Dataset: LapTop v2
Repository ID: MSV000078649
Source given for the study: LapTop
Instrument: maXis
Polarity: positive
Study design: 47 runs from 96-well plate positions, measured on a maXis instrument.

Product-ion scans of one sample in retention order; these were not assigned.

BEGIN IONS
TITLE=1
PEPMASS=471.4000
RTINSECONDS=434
133.098 595
188.134 563
203.176 531
213.122 542
239.075 584
319.222 510
331.251 478
442.316 478
469.233 563
469.342 999
END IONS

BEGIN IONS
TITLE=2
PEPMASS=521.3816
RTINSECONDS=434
96.132 216
133.102 209
173.107 222
209.078 999
211.092 713
231.039 196
272.127 186
313.276 219
518.854 279
519.364 637
END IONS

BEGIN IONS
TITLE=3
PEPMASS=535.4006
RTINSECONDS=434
162.115 361
200.149 409
214.180 375
325.288 375
416.348 396
493.333 930
495.363 368
532.362 624
532.518 465
533.353 999
END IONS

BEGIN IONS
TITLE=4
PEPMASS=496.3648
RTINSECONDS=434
107.084 458
135.123 370
139.111 331
145.104 320
158.966 386
227.138 337
296.714 315
313.279 414
428.361 337
493.350 999
END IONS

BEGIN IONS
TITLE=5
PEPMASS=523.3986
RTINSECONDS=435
125.096 107
209.079 224
210.082 90
211.094 999
212.098 113
257.242 78
267.119 113
313.273 702
314.277 232
521.346 359
END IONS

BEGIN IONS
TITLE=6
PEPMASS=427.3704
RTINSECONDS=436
93.068 840
105.067 777
107.086 713
124.082 761
133.100 888
145.130 872
149.135 999
161.132 777
187.145 713
334.316 761
END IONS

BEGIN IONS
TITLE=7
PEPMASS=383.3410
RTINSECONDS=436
97.064 629
121.105 999
135.115 643
171.033 602
171.098 712
176.979 629
187.004 657
196.999 602
205.023 917
217.089 657
END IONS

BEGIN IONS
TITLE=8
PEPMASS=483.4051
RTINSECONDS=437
95.085 215
125.095 284
135.085 138
153.089 131
171.102 415
227.131 262
233.284 131
238.918 162
239.229 162
481.352 999
END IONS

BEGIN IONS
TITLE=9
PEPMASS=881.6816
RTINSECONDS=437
155.076 408
215.142 504
381.205 568
423.303 353
449.321 362
523.356 999
551.373 403
878.591 435
879.511 380
879.612 669
END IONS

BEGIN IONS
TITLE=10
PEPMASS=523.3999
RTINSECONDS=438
125.097 47
209.079 147
211.094 321
212.099 87
245.136 60
265.104 61
267.120 170
313.274 158
314.276 124
521.345 999
END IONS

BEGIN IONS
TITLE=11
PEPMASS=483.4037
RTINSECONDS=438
97.101 251
107.084 480
109.099 277
125.098 951
171.103 869
172.103 393
227.128 735
239.241 346
407.249 251
481.355 999
END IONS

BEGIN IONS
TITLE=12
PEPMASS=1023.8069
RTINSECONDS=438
211.095 22
267.119 17
313.272 11
521.345 135
522.346 43
523.361 999
524.364 276
525.366 49
END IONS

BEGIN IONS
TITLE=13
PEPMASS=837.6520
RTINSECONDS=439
184.076 829
337.114 659
491.295 719
501.280 739
523.369 999
545.305 729
573.495 689
654.486 719
835.538 849
835.578 919
END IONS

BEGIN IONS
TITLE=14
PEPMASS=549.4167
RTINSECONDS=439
152.111 232
211.095 501
233.074 317
267.120 433
339.295 266
340.295 222
481.354 249
517.419 222
546.352 419
547.353 999
END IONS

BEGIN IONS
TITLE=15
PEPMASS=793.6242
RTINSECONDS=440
163.114 828
167.069 738
184.072 936
327.123 594
346.171 648
365.137 594
679.496 612
774.519 567
790.541 603
791.527 999
END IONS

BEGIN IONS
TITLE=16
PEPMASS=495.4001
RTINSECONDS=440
111.042 504
119.152 453
237.114 436
265.279 581
313.276 999
379.264 606
381.281 905
382.271 444
423.288 478
493.346 982
END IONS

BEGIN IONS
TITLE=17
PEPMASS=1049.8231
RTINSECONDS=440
523.355 730
524.358 385
545.344 318
546.342 214
547.355 200
549.378 999
550.380 337
551.380 147
577.378 225
1047.740 131
END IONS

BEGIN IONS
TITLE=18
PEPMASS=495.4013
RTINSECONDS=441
166.872 319
183.098 999
206.141 366
239.238 319
313.270 296
313.294 296
314.271 354
381.275 604
492.316 319
493.341 703
END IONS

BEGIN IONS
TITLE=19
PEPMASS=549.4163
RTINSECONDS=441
109.102 234
117.955 266
137.118 221
209.079 513
211.091 671
245.155 270
259.142 248
267.145 284
339.287 302
547.354 999
END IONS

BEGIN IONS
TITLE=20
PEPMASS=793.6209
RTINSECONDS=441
99.051 560
115.074 542
300.212 523
325.238 570
335.211 654
465.308 504
495.345 682
758.001 560
758.998 504
791.531 999
END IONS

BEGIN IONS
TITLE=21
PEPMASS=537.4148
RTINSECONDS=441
93.879 333
97.103 315
121.066 333
149.109 407
225.111 728
249.137 302
279.156 327
307.188 308
313.272 302
535.362 999
END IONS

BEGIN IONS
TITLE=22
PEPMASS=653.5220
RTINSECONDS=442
133.102 253
147.112 175
159.116 126
211.094 999
247.055 126
275.164 144
395.192 130
465.376 158
650.448 140
651.467 369
END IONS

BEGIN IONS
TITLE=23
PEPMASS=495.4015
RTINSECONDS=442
100.076 621
121.063 530
151.112 560
155.063 652
195.100 581
201.112 662
381.277 999
393.718 540
395.286 713
423.294 693
END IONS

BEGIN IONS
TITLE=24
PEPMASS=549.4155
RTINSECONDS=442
143.077 107
185.129 107
209.083 113
235.131 124
305.131 109
321.141 124
339.286 166
479.323 107
487.569 113
547.361 999
END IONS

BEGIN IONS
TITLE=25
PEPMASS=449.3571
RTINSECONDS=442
135.074 599
142.085 637
185.132 999
280.161 674
336.253 637
345.087 662
345.183 662
408.686 687
446.411 612
447.529 637
END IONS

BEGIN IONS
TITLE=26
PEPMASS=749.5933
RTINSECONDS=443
169.085 322
184.072 333
191.105 279
321.222 349
365.147 601
510.467 279
549.381 279
746.518 381
747.467 999
747.532 735
END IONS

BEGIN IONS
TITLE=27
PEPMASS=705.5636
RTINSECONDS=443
233.076 712
281.130 617
307.152 625
431.277 652
447.252 591
515.431 591
660.436 582
687.486 669
702.505 773
703.471 999
END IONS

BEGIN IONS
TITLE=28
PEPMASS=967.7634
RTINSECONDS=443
125.098 229
331.214 208
435.276 284
449.327 437
485.254 266
491.390 195
495.361 999
496.363 269
963.649 272
965.633 370
END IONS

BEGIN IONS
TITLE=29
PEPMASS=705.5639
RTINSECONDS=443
95.051 535
155.088 666
158.963 701
253.998 535
291.162 543
392.221 500
402.223 684
417.279 780
702.000 570
703.481 999
END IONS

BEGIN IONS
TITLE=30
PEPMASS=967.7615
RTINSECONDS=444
275.171 430
403.261 548
449.324 999
450.355 500
453.288 520
485.244 791
495.364 902
725.454 507
964.628 749
965.638 756
END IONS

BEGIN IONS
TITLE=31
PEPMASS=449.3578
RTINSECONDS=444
127.995 874
128.097 928
163.150 892
198.045 999
199.143 856
201.166 963
251.182 999
277.187 946
301.219 928
398.948 999
END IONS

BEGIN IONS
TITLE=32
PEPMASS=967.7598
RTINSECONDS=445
109.098 663
225.108 633
413.065 633
433.236 692
449.335 999
453.327 692
455.241 623
467.329 604
499.262 643
965.733 781
END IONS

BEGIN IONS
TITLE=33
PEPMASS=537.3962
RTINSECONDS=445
137.102 478
187.110 453
211.096 453
225.114 897
226.105 717
257.247 700
286.255 470
303.238 478
400.249 470
535.365 999
END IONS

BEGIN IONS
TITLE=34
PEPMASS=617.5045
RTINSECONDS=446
121.099 500
193.775 273
315.217 256
317.173 999
319.210 340
363.220 361
504.161 264
539.761 260
614.398 315
615.430 562
END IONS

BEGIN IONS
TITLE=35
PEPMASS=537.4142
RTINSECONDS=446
143.084 516
177.091 516
187.240 526
209.112 537
325.163 559
346.959 548
363.312 677
517.813 623
535.377 999
535.455 537
END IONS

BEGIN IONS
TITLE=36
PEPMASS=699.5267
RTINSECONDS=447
171.103 281
401.228 908
402.237 404
429.269 264
583.386 404
683.468 264
695.470 409
696.449 342
697.372 264
697.473 999
END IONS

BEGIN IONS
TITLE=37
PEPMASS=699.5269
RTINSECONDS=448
401.228 518
401.268 283
427.234 280
442.258 272
445.248 280
483.364 429
679.456 280
695.459 272
696.472 593
697.470 999
END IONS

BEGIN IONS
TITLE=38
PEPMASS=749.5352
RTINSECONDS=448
54.933 530
267.118 583
293.190 575
505.352 831
523.343 610
549.395 849
561.368 575
635.399 645
745.512 672
747.498 999
END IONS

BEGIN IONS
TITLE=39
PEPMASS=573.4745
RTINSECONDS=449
163.119 612
172.070 518
191.121 603
213.128 518
303.220 584
435.314 650
570.142 575
570.420 650
571.398 999
571.971 537
END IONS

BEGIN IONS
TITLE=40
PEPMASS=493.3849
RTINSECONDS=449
137.094 283
149.102 328
159.081 272
171.111 283
191.119 278
209.114 333
237.126 322
313.264 444
387.251 300
453.331 999
END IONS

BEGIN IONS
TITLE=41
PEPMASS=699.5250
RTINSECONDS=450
227.128 662
385.250 430
401.227 782
403.236 528
419.243 435
445.245 404
683.457 373
696.466 388
697.461 647
697.481 999
END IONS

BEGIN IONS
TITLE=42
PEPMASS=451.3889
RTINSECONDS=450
107.101 687
109.099 999
131.083 881
142.076 752
159.114 806
173.134 687
188.157 870
215.162 677
448.338 677
449.312 892
END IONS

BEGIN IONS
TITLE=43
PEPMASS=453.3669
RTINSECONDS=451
56.895 707
109.013 769
117.069 769
119.079 769
119.098 876
132.056 999
157.106 845
187.143 814
212.142 799
315.239 769
END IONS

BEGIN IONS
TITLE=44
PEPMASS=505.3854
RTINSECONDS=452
95.086 455
161.135 491
217.127 455
223.128 999
249.110 428
311.202 473
399.358 446
415.436 428
461.388 446
503.371 633
END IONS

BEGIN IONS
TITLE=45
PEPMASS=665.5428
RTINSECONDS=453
239.226 236
313.277 536
353.228 999
354.229 259
409.256 722
410.263 215
661.505 224
662.445 533
662.944 236
663.452 357
END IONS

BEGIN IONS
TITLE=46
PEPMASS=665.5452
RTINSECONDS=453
353.234 999
354.229 321
409.253 461
410.262 251
523.357 244
547.350 324
621.447 254
661.495 244
662.938 257
663.474 966
END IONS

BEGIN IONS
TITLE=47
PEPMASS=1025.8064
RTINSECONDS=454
121.066 555
267.129 573
317.672 592
539.396 712
561.371 953
605.402 647
623.385 573
1021.617 638
1021.709 555
1023.659 999
END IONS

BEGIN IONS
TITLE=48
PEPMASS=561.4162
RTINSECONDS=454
233.119 144
249.109 999
250.115 229
305.136 979
307.184 229
313.277 292
363.331 144
501.348 166
524.355 178
559.401 272
END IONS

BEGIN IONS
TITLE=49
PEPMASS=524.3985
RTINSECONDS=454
107.086 571
125.098 351
271.154 446
313.271 345
483.347 529
484.710 345
521.326 345
521.381 999
522.377 820
522.417 368
END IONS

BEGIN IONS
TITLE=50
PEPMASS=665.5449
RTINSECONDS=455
158.961 142
265.146 142
353.230 999
354.238 141
409.210 133
409.255 518
410.263 237
662.449 172
662.944 157
663.479 392
END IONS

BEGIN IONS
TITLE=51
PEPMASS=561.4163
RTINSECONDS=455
163.112 84
219.103 86
249.108 999
305.137 470
313.272 137
318.172 105
524.356 141
524.875 148
525.371 95
559.392 185
END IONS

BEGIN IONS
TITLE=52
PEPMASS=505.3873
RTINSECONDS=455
107.082 999
145.101 928
179.145 785
195.094 892
283.238 874
286.278 821
342.735 821
371.273 964
418.278 928
447.348 838
END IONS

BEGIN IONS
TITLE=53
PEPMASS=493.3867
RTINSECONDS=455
135.127 463
163.107 505
195.112 515
204.104 526
234.111 463
237.102 463
423.340 831
449.066 473
490.361 484
491.354 999
END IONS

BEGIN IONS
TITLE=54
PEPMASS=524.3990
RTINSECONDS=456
105.071 513
201.180 513
209.121 558
301.167 657
445.962 585
485.361 702
507.420 540
517.428 513
521.387 774
522.397 999
END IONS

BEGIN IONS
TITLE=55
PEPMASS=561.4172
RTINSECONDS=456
222.051 231
233.165 208
249.110 999
250.106 411
251.129 239
263.161 247
305.135 650
305.168 313
426.349 215
559.383 443
END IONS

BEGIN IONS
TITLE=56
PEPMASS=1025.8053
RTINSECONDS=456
286.113 764
297.995 694
451.248 764
505.354 893
561.375 999
561.388 740
562.384 717
897.964 694
1021.707 776
1022.588 764
END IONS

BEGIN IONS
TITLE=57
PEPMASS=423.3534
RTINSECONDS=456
98.993 999
112.055 696
163.150 802
170.108 927
234.165 749
270.722 731
288.253 713
386.723 856
421.248 802
421.289 731
END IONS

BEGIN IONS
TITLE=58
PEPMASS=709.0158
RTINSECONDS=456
365.142 286
705.385 971
705.459 673
705.984 209
706.382 999
706.458 315
706.494 269
707.393 272
707.477 908
707.488 555
END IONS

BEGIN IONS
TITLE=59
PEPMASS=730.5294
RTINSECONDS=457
245.142 66
453.246 68
471.275 71
484.382 100
665.491 210
666.496 74
727.507 110
727.579 122
728.498 999
728.997 705
END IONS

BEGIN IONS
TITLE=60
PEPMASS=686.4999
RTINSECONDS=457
165.088 386
240.238 405
289.187 368
603.444 460
605.384 411
622.411 374
666.799 362
683.484 919
683.587 509
684.473 999
END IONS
